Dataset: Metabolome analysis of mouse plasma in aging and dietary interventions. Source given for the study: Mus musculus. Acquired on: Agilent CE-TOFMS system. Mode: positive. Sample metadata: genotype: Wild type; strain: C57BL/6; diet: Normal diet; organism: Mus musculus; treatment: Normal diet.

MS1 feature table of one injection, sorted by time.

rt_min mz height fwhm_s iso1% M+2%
12.75 67.371 2.4e3 9 - -
12.77 118.061 3.2e3 4 - -
12.77 385.291 2.9e3 117 - -
12.77 87.080 2.5e3 14 - -
12.80 68.018 4.5e3 18 - -
12.80 377.329 3.1e3 71 - -
12.80 297.245 2.8e3 8 - -
12.83 116.996 5.8e3 7 - -
12.83 68.997 5.4e3 11 - -
12.83 165.015 2.7e3 56 - -
12.83 67.522 2.3e3 7 - -
12.84 162.991 5.1e3 63 - -
12.84 64.016 3.5e3 9 - -
12.84 134.039 3.3e3 181 - -
12.84 84.961 3.0e3 27 - -
12.86 66.029 8.4e3 6 - -
12.86 139.051 7.0e3 5 - -
12.87 141.065 2.5e3 4 - -
12.88 69.000 5.0e3 5 - -
12.90 77.047 6.4e3 5 - -
12.95 87.084 2.6e3 11 - -
12.96 66.856 3.5e3 4 - -
12.96 67.370 2.5e3 5 - -
12.97 385.298 2.3e3 17 - -
12.98 64.831 2.2e3 7 - -
13.01 425.220 6.3e3 6 - -
13.01 68.997 5.1e3 8 - -
13.03 93.089 4.4e3 4 - -
13.04 67.026 3.2e3 7 - -
13.05 93.054 4.3e3 7 - -
13.05 116.986 4.2e3 7 - -
13.05 101.013 2.2e3 5 - -
13.06 66.493 5.4e3 6 - -
13.06 66.888 3.4e3 7 - -
13.06 161.059 3.3e3 437 - -
13.07 129.033 8.1e3 21 - -
13.07 66.573 4.7e3 3 - -
13.07 64.019 2.9e3 13 - -
13.07 64.979 2.7e3 6 - -
13.08 69.000 5.1e3 8 - -
13.10 161.140 5.6e3 4 - -
13.12 66.230 8.4e3 19 - -
13.12 97.172 6.5e3 222 - -
13.12 66.785 3.7e3 4 - -
13.12 164.985 2.5e3 56 - -
13.13 67.181 3.3e3 9 - -
13.14 116.996 4.2e3 5 - -
13.14 67.209 2.9e3 5 - -
13.14 67.512 2.2e3 6 - -
13.16 297.239 2.6e3 13 - -
13.17 68.023 4.0e3 17 - -
13.20 153.035 6.7e3 41 - -
13.20 425.220 6.1e3 11 - -
13.21 107.069 3.5e3 5 - -
13.22 67.025 3.2e3 7 - -
13.24 184.097 2.5e3 5 - -
13.25 64.016 2.8e3 23 - -
13.28 67.276 2.6e3 6 - -
13.30 87.081 2.6e3 14 - -
13.32 135.028 3.6e3 57 - -
13.32 67.238 2.9e3 13 - -
13.33 116.986 4.5e3 4 - -
13.33 107.069 3.4e3 4 - -
13.33 67.190 3.2e3 5 - -
13.35 138.582 3.6e3 5 - -
13.35 122.059 2.7e3 146 - -
13.35 165.007 2.6e3 11 - -
13.36 135.024 3.7e3 7 - -
13.36 182.033 3.4e3 151 - -
13.36 67.257 2.8e3 5 - -
13.36 297.245 2.7e3 17 - -
13.37 93.051 4.4e3 27 - -
13.37 101.009 2.6e3 27 - -
13.41 66.253 7.9e3 7 - -
13.43 66.624 4.6e3 7 - -
13.43 66.992 3.2e3 9 - -
13.43 183.211 2.6e3 394 - -
13.44 429.320 2.3e3 83 - -
13.45 129.029 8.8e3 17 - -
13.45 67.030 3.5e3 6 - -
13.45 97.211 2.4e3 9 - -
13.45 197.229 2.4e3 47 - -
13.50 68.018 4.1e3 4 - -
13.51 68.998 5.9e3 73 - -
13.52 93.053 3.9e3 13 - -
13.52 67.176 3.5e3 6 - -
13.55 425.219 6.8e3 31 - -
13.55 67.342 2.6e3 7 - -
13.55 64.919 2.2e3 5 - -
13.56 385.291 2.8e3 88 - -
13.57 152.586 2.4e3 5 - -
13.57 64.826 2.2e3 5 - -
13.58 66.380 6.2e3 3 - -
13.60 162.990 3.6e3 5 - -
13.60 67.517 2.3e3 7 - -
13.61 84.959 2.5e3 7 - -
13.61 267.235 2.3e3 9 - -
13.62 129.029 7.6e3 5 - -
13.64 425.213 6.3e3 5 - -
13.65 144.140 7.7e3 5 - -
